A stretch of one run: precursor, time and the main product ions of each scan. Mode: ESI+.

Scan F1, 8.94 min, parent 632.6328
- 632.628	1000
- 615.460	42
- 615.433	17
- 614.618	94
- 602.624	23
- 533.346	44
- 503.313	21
- 469.373	45
- 282.279	18
- 264.272	370
- 165.090	15

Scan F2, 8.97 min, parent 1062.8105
- 1062.820	1000
- 1054.199	49
- 655.560	59
- 654.554	20
- 651.540	29
- 651.525	10
- 628.545	29
- 428.285	8
- 88.113	84

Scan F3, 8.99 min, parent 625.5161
- 625.515	1000
- 608.589	7
- 607.597	7
- 487.368	12
- 487.323	9
- 437.214	14
- 345.273	12
- 235.137	6
- 121.096	6

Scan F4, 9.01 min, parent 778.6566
- 778.651	974
- 761.629	150
- 761.549	48
- 743.619	1000
- 725.609	103
- 713.586	48
- 637.544	84
- 637.517	48
- 579.528	45
- 489.325	42
- 473.328	277
- 461.295	69
- 392.291	75
- 387.287	154
- 221.048	201
- 193.015	45

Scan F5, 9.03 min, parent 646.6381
- 629.594	184
- 628.647	153
- 628.627	94
- 628.608	46
- 517.360	153
- 341.274	45
- 339.303	45
- 282.276	58
- 264.269	1000
- 252.273	107
- 163.149	65

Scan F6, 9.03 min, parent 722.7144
- 722.714	1000
- 705.496	145
- 705.436	126
- 704.707	59
- 704.687	96
- 687.626	147
- 687.600	17
- 664.683	24
- 607.562	351
- 579.522	23
- 479.417	21
- 451.216	45
- 398.277	50
- 339.282	23
- 291.228	16
- 277.218	16
- 191.090	17
- 185.076	34
- 59.063	128

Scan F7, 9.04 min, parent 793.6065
- 793.607	1000
- 761.584	40
- 729.571	36
- 711.560	20
- 652.539	323
- 651.549	29
- 575.403	25
- 355.190	30
- 339.199	15
- 335.205	25
- 217.194	15
- 203.186	16
- 197.081	54
- 184.071	15

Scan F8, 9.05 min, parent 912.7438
- 912.742	1000
- 895.763	43
- 895.729	100
- 895.710	166
- 852.629	42
- 819.522	54
- 793.609	254
- 615.516	86
- 615.491	389
- 599.532	23
- 599.508	112
- 599.473	35
- 197.081	57
- 88.114	112

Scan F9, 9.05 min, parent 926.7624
- 926.755	1000
- 909.658	28
- 309.129	16
- 184.069	19
- 102.127	50
- 101.114	20
- 100.113	23
- 88.112	13

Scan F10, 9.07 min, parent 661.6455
- 661.651	167
- 626.610	1000
- 360.354	48
- 346.339	83

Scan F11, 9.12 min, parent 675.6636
- 675.664	132
- 640.627	1000
- 360.352	216

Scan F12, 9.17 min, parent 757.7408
- 757.742	1000
- 697.588	92
- 338.247	31
- 337.241	46
- 100.113	240
- 83.087	15

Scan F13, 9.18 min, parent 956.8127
- 956.826	1000
- 909.613	23
- 896.596	39
- 800.643	78
- 639.425	25
- 579.529	24
- 511.400	34
- 505.428	17
- 495.392	50
- 235.110	11
- 173.131	23
- 132.141	14
- 88.114	73

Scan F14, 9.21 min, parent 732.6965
- 732.697	1000
- 730.336	43
- 715.562	54
- 696.583	32
- 641.651	129
- 641.620	125
- 640.669	30
- 640.637	51
- 603.421	20
- 603.383	20
- 547.350	25
- 547.323	47
- 361.344	23
- 337.241	15
- 185.075	16
- 184.073	365
- 175.100	16
- 133.084	37
- 125.003	22
- 88.112	63
- 74.099	43

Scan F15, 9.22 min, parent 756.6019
- 756.606	1000
- 696.587	399
- 636.532	20
- 397.292	29
- 337.241	268
- 100.112	21

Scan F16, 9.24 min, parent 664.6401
- 664.648	1000
- 647.467	57
- 647.435	320
- 608.399	62
- 559.385	38
- 552.347	30
- 552.318	17
- 535.306	76
- 496.271	28
- 397.245	25
- 321.240	21
- 277.215	102
- 233.190	49
- 221.138	16
- 219.127	27
- 177.113	35
- 147.081	37
- 133.086	75
- 89.061	20

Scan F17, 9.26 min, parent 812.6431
- 812.639	1000
- 795.651	24
- 795.625	141
- 627.561	7
- 561.402	26
- 263.127	31
- 237.120	13
- 237.106	15
- 231.102	12
- 215.175	16
- 209.077	12
- 205.082	12
- 197.081	121
- 184.069	83
- 123.119	15
- 121.099	15

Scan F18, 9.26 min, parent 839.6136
- 822.574	433
- 779.604	1000
- 779.573	203
- 778.590	281
- 774.576	327
- 762.501	93
- 654.546	258
- 498.309	112
- 419.251	160

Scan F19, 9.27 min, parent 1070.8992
- 1070.888	1000
- 680.621	959
- 635.541	59
- 413.266	983

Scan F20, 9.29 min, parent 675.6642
- 675.663	116
- 640.627	1000
- 360.352	175

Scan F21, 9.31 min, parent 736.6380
- 719.705	211
- 719.623	63
- 719.593	106
- 719.552	106
- 719.421	84
- 718.609	63
- 701.570	1000
- 683.561	144
- 603.536	184
- 575.493	75
- 463.382	423
- 449.276	67
- 439.373	313
- 437.354	247
- 435.347	197
- 433.243	82
- 431.277	417
- 413.261	160
- 358.973	149
- 346.172	59
- 184.075	117
- 179.004	242

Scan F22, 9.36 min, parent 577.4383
- 560.389	1000
- 448.265	184
- 447.253	55
- 413.268	157
- 278.218	118
- 277.214	118
- 233.191	69
- 177.113	64

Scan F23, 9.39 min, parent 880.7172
- 880.730	1000
- 793.495	52
- 793.477	34
- 651.539	140
- 575.521	68
- 575.500	83
- 507.368	55
- 491.368	54
- 490.404	45
- 490.382	176
- 489.351	90
- 478.337	94
- 467.366	88
- 109.099	13
- 100.112	55

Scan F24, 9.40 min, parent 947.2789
- 947.277	1000
- 802.678	50
- 800.672	117
- 799.676	67
- 783.644	165
- 617.496	180
- 616.509	59
- 601.511	257
- 600.527	51
- 600.508	76
- 599.506	43
- 599.476	43
- 532.418	41
- 528.393	54
- 509.374	40
- 504.404	80
- 503.396	166
- 502.405	53
- 501.422	53
- 492.384	105
- 491.384	105
- 59.061	70

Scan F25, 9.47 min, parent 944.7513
- 944.754	1000
- 844.666	31
- 799.664	233
- 798.657	48
- 788.639	52
- 787.632	25
- 782.644	41
- 781.633	165
- 771.611	21
- 759.635	51
- 742.607	21
- 615.497	19
- 599.502	244
- 598.493	13
- 547.398	23
- 531.402	40
- 505.426	15
- 503.409	60
- 502.402	19
- 501.394	164
- 491.374	133
- 337.274	21

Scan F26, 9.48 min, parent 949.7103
- 949.709	1000
- 903.704	446
- 849.619	812
- 833.617	36
- 805.629	195
- 804.620	619
- 803.615	276
- 793.595	867
- 792.586	96
- 764.592	237
- 749.568	57
- 693.509	48
- 680.498	84
- 621.481	38

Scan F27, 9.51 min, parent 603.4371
- 603.434	1000
- 197.078	148
- 88.117	49

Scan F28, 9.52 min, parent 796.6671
- 779.512	282
- 778.628	137
- 778.600	113
- 764.610	103
- 740.572	88
- 714.578	120
- 646.496	66
- 604.433	64
- 600.554	189
- 521.385	77
- 277.217	62
- 260.241	60
- 238.117	49
- 237.110	80
- 233.194	54
- 217.194	82
- 211.096	60
- 198.082	199
- 197.081	1000
- 163.149	74
- 147.121	59
- 123.115	48

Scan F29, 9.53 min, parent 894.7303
- 894.728	1000
- 835.609	11
- 831.486	5
- 807.561	11
- 100.113	101
- 83.088	12

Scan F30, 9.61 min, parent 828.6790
- 828.684	1000
- 769.479	812
- 645.486	759
- 623.491	66
- 211.097	161

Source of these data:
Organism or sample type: Rattus norvegicus
Study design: Rats selectively bred for low (LCR) or high (HCR) running capacity were sampled at rest or after 10 minutes of exercise. Mitochondria isolated from gastrocnemius muscle were profiled by lipidomics-style LC-MS. The design compares exercise versus rest and the two lines.
This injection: strain: low capacity runner (LCR); method: positive mode; treatment: 10 minutes exercise; material: isolated skeletal muscle mitochondria (gastrocnemius)
Study: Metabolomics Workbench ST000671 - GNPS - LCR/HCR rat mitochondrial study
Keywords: Metabolomics Workbench, ST000671, MS analysis
MassIVE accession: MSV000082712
